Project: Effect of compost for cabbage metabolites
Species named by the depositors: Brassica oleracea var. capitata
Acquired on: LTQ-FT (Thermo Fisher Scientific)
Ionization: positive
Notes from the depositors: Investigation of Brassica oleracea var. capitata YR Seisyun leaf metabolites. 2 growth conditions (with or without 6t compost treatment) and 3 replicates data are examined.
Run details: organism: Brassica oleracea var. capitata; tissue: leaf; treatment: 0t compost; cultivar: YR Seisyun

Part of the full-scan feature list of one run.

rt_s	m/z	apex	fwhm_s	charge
1897	189.018	1.3e4	47	-
1897	612.289	9.9e3	42	-
1897	540.938	9.5e3	14	-
1899	1495.806	2.1e4	158	-
1901	188.017	2.3e4	35	-
1901	1126.684	1.0e4	13	-
1903	495.113	2.2e4	51	-
1903	540.593	1.0e4	34	-
1904	382.029	2.5e4	31	-
1904	493.116	1.7e4	113	-
1904	608.267	9.1e3	13	-
1906	309.997	1.6e4	27	-
1908	381.035	2.9e4	11	-
1908	834.907	1.6e4	9	-
1908	812.418	1.5e4	34	-
1908	664.352	1.0e4	16	-
1910	304.634	1.9e4	71	-
1910	559.362	1.4e4	62	-
1910	405.208	1.0e4	101	-
1912	199.029	1.2e4	16	-
1917	304.646	1.1e4	59	-
1917	611.263	8.6e3	83	-
1919	541.281	2.7e4	54	-
1919	224.185	1.4e4	32	-
1919	223.493	8.6e3	13	-
1921	117.589	1.4e4	65	-
1922	469.347	9.9e3	36	-
1926	381.035	3.7e4	34	-
1926	452.181	2.6e4	11	-
1926	1118.647	2.5e4	396	-
1926	495.114	2.3e4	40	-
1926	435.155	2.1e4	11	-
1926	843.453	1.4e4	11	-
1928	810.453	8.8e3	85	-
1930	380.037	1.7e4	45	-
1930	189.018	1.3e4	23	-
1930	610.305	9.8e3	72	-
1931	1004.499	2.3e4	9	1
1931	308.000	1.8e4	18	-
1933	309.997	1.5e4	41	-
1933	117.590	1.4e4	58	-
1933	1141.655	1.0e4	41	-
1935	405.196	1.4e4	118	-
1937	315.092	1.2e4	9	-
1937	223.496	1.2e4	38	-
1937	811.439	8.8e3	16	-
1940	117.589	1.2e4	38	-
1940	811.902	1.2e4	11	-
1940	540.938	1.2e4	23	-
1940	379.043	1.1e4	25	-
1940	188.021	9.2e3	32	-
1942	249.206	2.2e4	22	-
1942	189.018	1.1e4	25	-
1942	559.341	9.8e3	43	-
1944	224.185	1.9e4	20	-
1944	304.634	1.6e4	29	-
1944	612.289	1.3e4	14	-
1948	382.029	2.4e4	45	-
1955	818.914	1.9e4	16	-
1955	224.185	1.4e4	13	-
1957	1123.718	1.2e4	32	-
1957	1102.620	9.6e3	9	-
1958	266.233	3.5e4	11	-
1958	843.453	1.5e4	40	-
1958	1104.704	1.1e4	109	-
1960	470.356	3.8e4	261	-
1960	810.955	9.2e3	45	-
1962	249.206	1.9e4	13	-
1962	309.997	1.4e4	13	-
1964	381.035	2.7e4	22	-
1966	811.439	1.3e4	14	-
1966	405.447	8.8e3	20	-
1966	198.185	8.7e3	16	-
1967	1020.493	2.2e4	13	-
1967	224.185	1.5e4	13	-
1969	612.207	2.5e4	65	-
1969	1146.752	1.2e4	36	-
1969	540.623	9.2e3	18	-
1971	241.074	1.1e4	40	-
1971	223.496	9.2e3	14	-
1973	819.414	1.1e4	32	-
1975	810.937	1.5e4	125	-
1975	610.295	1.2e4	34	-
1975	188.021	1.1e4	23	-
1975	559.864	8.5e3	9	-
1976	189.018	1.3e4	52	-
1978	382.029	2.3e4	7	-
1978	811.904	1.8e4	9	-
1978	540.593	1.0e4	27	-
1982	381.035	3.6e4	14	-
1982	224.185	1.2e4	23	-
1982	189.019	1.2e4	14	-
1982	708.466	1.1e4	32	-
1985	223.495	1.1e4	31	-
1987	304.636	1.0e4	66	-
1989	308.000	2.1e4	23	-
1989	612.289	1.1e4	13	-
1989	1119.766	8.5e3	13	-
1991	382.029	2.3e4	23	-
1991	380.036	1.5e4	20	-
1991	726.345	1.4e4	20	-
1991	142.097	1.1e4	20	-
1991	304.646	1.0e4	25	-
1993	493.116	1.8e4	104	-
1993	811.902	1.4e4	30	-
1993	377.046	1.1e4	23	-
1994	249.206	1.9e4	14	-
1994	189.015	1.2e4	30	-
1994	725.493	9.9e3	25	-
1996	309.997	1.6e4	9	-
1996	189.017	1.3e4	37	-
1996	851.547	8.5e3	23	-
1998	405.448	1.0e4	39	-
1998	811.876	9.7e3	37	-
1998	810.954	9.3e3	32	-
2000	1121.730	2.0e4	35	-
2002	610.296	1.2e4	18	-
2003	811.919	4.0e4	555	-
2007	304.634	2.0e4	62	-
2007	198.185	1.1e4	10	-
2009	1141.655	1.3e4	57	-
2011	317.287	2.7e4	5	-
2012	316.282	4.2e4	10	-
2012	188.019	2.3e4	122	-
2012	379.043	1.0e4	39	-
2014	610.210	1.6e4	19	-
2015	495.113	2.3e4	43	-
2015	315.093	1.4e4	107	-
2015	223.497	1.0e4	14	-
2017	382.029	3.1e4	23	-
2017	224.185	1.7e4	17	-
2017	359.037	1.4e4	10	-
2019	541.281	3.0e4	25	-
2019	249.206	1.5e4	11	-
2019	1146.752	1.4e4	64	-
2021	1495.798	1.7e4	23	-
2021	117.590	1.2e4	39	-
2021	223.493	1.2e4	11	-
2022	142.097	1.2e4	36	-
2022	833.499	1.1e4	14	-
2022	377.046	1.0e4	20	-
2022	391.284	8.7e3	9	-
2024	380.037	1.5e4	18	-
2024	241.074	1.4e4	36	-
2024	708.468	1.1e4	44	-
2024	611.263	9.8e3	34	-
2026	812.420	1.4e4	48	-
2026	726.345	1.3e4	50	-
2026	693.448	9.6e3	9	-
2028	249.206	1.6e4	14	-
2028	469.339	1.0e4	85	-
2030	612.289	1.3e4	97	-
2031	381.035	3.3e4	11	-
2031	304.646	9.9e3	32	-
2035	117.589	1.3e4	108	-
2035	611.214	1.1e4	23	-
2037	117.590	1.3e4	46	-
2039	405.201	1.0e4	75	-
2040	223.492	1.3e4	39	-
2040	727.328	9.5e3	20	-
2042	309.997	1.4e4	29	-
2042	725.494	1.1e4	20	-
2042	810.453	1.0e4	57	-
2042	304.645	9.7e3	51	-
2044	1495.818	1.5e4	49	-
2044	199.029	1.0e4	20	-
2044	611.276	9.7e3	49	-
2046	223.494	9.9e3	55	-
2048	308.000	1.9e4	16	-
2048	189.015	1.5e4	37	-
2049	811.439	1.0e4	49	-
2051	541.280	2.6e4	20	-
2051	224.185	1.3e4	34	-
2051	608.267	1.2e4	109	-
2053	1147.756	8.6e3	29	-
2055	1121.730	1.8e4	32	-
2057	1004.499	2.3e4	14	-
2058	188.020	1.8e4	38	-
2058	249.206	1.2e4	14	-
2060	541.280	3.3e4	20	-
2060	381.035	3.3e4	38	-
2060	315.093	2.0e4	11	-
2060	377.046	9.0e3	27	-
2062	610.295	1.6e4	14	-
2064	866.401	1.5e4	13	-
2066	189.016	1.5e4	60	-
2067	811.401	3.2e4	53	-
2067	834.408	9.9e3	16	2
2067	559.341	9.1e3	46	-
2069	382.029	2.3e4	14	-
2069	540.939	9.8e3	16	-
2073	189.018	1.3e4	37	-
2076	266.232	4.5e4	73	-
2076	308.000	2.1e4	37	-
2076	309.997	1.9e4	40	-
2076	405.208	1.1e4	24	-
2078	381.035	3.9e4	15	-
2080	319.302	3.8e4	8	-
2080	540.604	1.6e4	9	-
2083	315.093	1.7e4	21	-
2083	693.448	1.2e4	51	-
2085	1032.529	1.7e4	10	-
2085	304.645	1.0e4	78	-
2087	142.097	9.9e3	17	-
2088	188.019	2.5e4	85	-
2088	117.590	1.2e4	44	-
2090	1020.493	2.7e4	14	-
2090	379.044	9.9e3	19	-
2092	266.232	4.0e4	12	1
2092	315.092	1.8e4	14	-
2092	812.418	1.6e4	21	-
2092	189.016	1.6e4	66	-
2092	726.345	1.4e4	33	-
2095	228.196	3.8e4	12	-
2095	382.029	2.7e4	24	-
2095	308.000	1.9e4	27	-
2095	641.270	1.6e4	101	-
2095	540.604	1.3e4	14	-
2095	380.041	1.2e4	40	-
2097	381.035	3.9e4	36	-
2097	377.046	1.0e4	28	-
2097	810.453	8.9e3	31	-
2099	597.326	1.5e4	37	-
2099	559.363	1.4e4	38	-
2101	632.363	1.8e4	31	1
2101	540.623	9.0e3	16	-
2102	540.593	1.1e4	108	-
2102	608.267	1.1e4	26	-
2102	609.234	1.0e4	31	-
2104	249.206	1.7e4	21	-
2104	117.590	1.3e4	29	-
2106	579.316	1.0e4	27	-
2108	811.376	2.4e4	301	-
2108	382.029	2.3e4	9	-
2108	315.093	2.0e4	41	-
2109	1119.649	1.8e4	87	-
2109	610.305	9.5e3	57	-
2111	189.015	1.5e4	47	-
2111	1495.823	1.4e4	25	-
2111	610.295	1.3e4	18	-
2111	693.447	1.0e4	16	-
2113	188.019	2.2e4	45	-
2113	224.185	1.6e4	37	-
2113	1146.751	1.2e4	36	-
2115	266.232	4.0e4	27	-
2115	1118.763	1.3e4	18	-
2115	611.263	1.0e4	29	-
2115	559.341	9.1e3	16	-
2115	612.289	9.0e3	16	-
2117	117.590	1.1e4	23	-
2118	1032.530	1.3e4	13	-
2118	540.927	1.1e4	65	-
2118	695.465	9.8e3	23	-
2118	223.492	9.2e3	32	-
2122	1048.525	1.4e4	13	-
2124	541.280	3.4e4	51	-
2124	309.997	1.8e4	39	-
2124	241.074	1.1e4	36	-
2124	304.645	1.0e4	57	-
2124	1119.765	9.1e3	32	-
2126	726.376	1.1e4	18	-
2126	198.185	8.8e3	63	-
2127	189.018	1.3e4	25	-
2127	728.365	1.1e4	53	-
2127	559.864	9.7e3	11	-
2129	540.604	1.3e4	34	-
2131	188.016	2.5e4	103	-
2133	405.208	8.5e3	25	-
2135	625.275	2.2e4	191	-
2135	812.420	1.1e4	27	-
2136	382.029	2.8e4	29	-
2136	383.367	9.3e3	20	-
2138	308.000	2.1e4	30	-
2140	1495.813	1.7e4	39	-
2140	726.345	1.1e4	45	-
2140	811.903	1.1e4	14	-
2142	249.206	1.8e4	14	-
2142	188.021	1.0e4	20	-
2142	810.453	9.1e3	29	2
2142	609.234	8.5e3	68	-
2145	189.017	1.2e4	22	-
2147	389.111	1.0e4	52	-
2149	308.000	1.9e4	9	-
2149	1146.752	1.4e4	9	-
2149	1048.526	1.1e4	16	-
2151	1104.705	1.4e4	54	-
2152	249.206	1.9e4	14	-
2152	469.339	1.0e4	84	-
2154	540.603	1.6e4	14	-
2156	470.356	3.2e4	36	-
2156	308.000	1.6e4	7	-
2156	189.017	1.3e4	27	-
2158	382.029	2.7e4	21	-
2158	677.344	1.3e4	9	-
2158	188.021	1.0e4	14	-
2160	693.448	1.3e4	45	-
2160	379.043	1.1e4	21	-
2160	694.370	9.7e3	9	-
2161	188.020	2.1e4	18	-
2161	308.000	1.7e4	9	-
2161	117.590	1.2e4	25	-
2161	405.447	1.1e4	9	-
2161	1119.766	9.0e3	18	-
2161	843.453	8.8e3	30	-
2163	850.544	2.4e4	74	-
2163	610.273	2.1e4	36	-
2163	728.365	1.1e4	18	-
2163	223.488	9.8e3	34	-
2165	541.281	3.7e4	70	-
2165	1132.737	2.1e4	94	-
2165	545.943	1.6e4	48	3
2167	189.015	1.6e4	18	-
2167	695.464	1.4e4	47	-
2167	117.590	8.8e3	9	-
2169	223.491	1.1e4	25	-
2169	189.019	9.5e3	21	-
2170	382.029	3.0e4	23	-
2170	1133.740	1.7e4	43	-
2170	541.273	1.4e4	23	-
2172	551.852	2.9e4	37	-
2172	304.636	8.8e3	24	-
2174	812.418	1.4e4	16	-
2176	381.035	3.6e4	52	-
2176	249.206	2.2e4	9	-
2176	811.904	1.6e4	25	-
2176	540.604	1.3e4	18	-
2176	224.185	1.3e4	44	-
2178	309.997	1.7e4	23	-
2178	541.615	1.4e4	16	-
2178	117.590	1.1e4	30	-
2178	833.474	9.3e3	45	-
2179	1101.617	1.8e4	54	-
2179	833.499	1.2e4	18	-
2179	810.452	1.1e4	26	-
2181	724.490	3.5e4	130	-
2181	377.038	2.9e4	16	-
2181	308.000	2.0e4	11	-
2181	405.208	1.9e4	16	-
2181	189.019	1.0e4	20	-
2183	188.019	2.2e4	51	-
2185	315.093	2.0e4	43	-
2185	540.939	1.6e4	16	-
2186	236.185	1.0e4	9	-
2186	345.281	9.4e3	24	-
2186	249.202	8.4e3	14	-
2188	621.353	3.6e4	12	-
2188	304.646	1.0e4	32	-
2188	764.171	9.6e3	6	-
2190	387.176	3.2e4	11	-
2190	418.222	2.8e4	8	-
2190	387.170	2.7e4	9	-
2190	766.204	2.3e4	11	-
2190	811.309	1.1e4	9	-
2190	1124.723	1.1e4	13	-
2191	188.016	2.7e4	82	-
2191	308.000	2.1e4	12	-
2191	762.174	1.1e4	11	-
2192	266.230	4.6e4	19	-
2192	561.842	1.2e4	33	-
2194	708.467	2.8e4	75	-
2194	267.236	2.6e4	6	-
2194	266.228	2.1e4	29	-
2194	309.997	1.8e4	6	-
2194	383.367	1.6e4	32	-
2195	1126.687	1.8e4	39	-
2195	851.545	1.1e4	9	-
2197	476.277	2.7e4	8	-
2197	1141.657	1.8e4	14	-
2198	223.489	2.5e4	25	-
2198	253.096	1.6e4	13	-
2200	294.111	3.1e4	16	-
2202	127.043	3.7e4	13	-
2202	1085.595	3.2e4	10	-
2202	1495.818	3.1e4	24	-
2202	127.045	3.0e4	10	-
2202	1123.717	1.9e4	39	-
2202	252.579	1.9e4	10	-
2202	189.016	1.9e4	82	-
2202	252.577	1.8e4	13	-
2202	117.590	1.5e4	32	-
2203	495.113	2.5e4	42	-
2205	726.326	2.5e4	17	-
2206	380.028	4.1e4	259	-
2208	304.634	2.0e4	103	-
2208	308.000	2.0e4	6	-
2214	309.997	1.7e4	19	-
2214	405.196	1.6e4	30	-
2217	249.206	2.1e4	19	-
2218	381.035	3.3e4	22	-
2218	224.185	1.4e4	19	-
2218	189.017	1.4e4	20	-
2220	610.305	9.0e3	18	-
2220	1123.749	8.8e3	16	-
2222	1118.764	1.0e4	13	-
2223	607.264	3.1e4	241	-
2223	1104.703	9.8e3	11	-
2226	117.590	1.3e4	21	-
2228	315.093	1.6e4	29	-
2230	610.211	1.1e4	21	-
2230	304.645	9.6e3	52	-
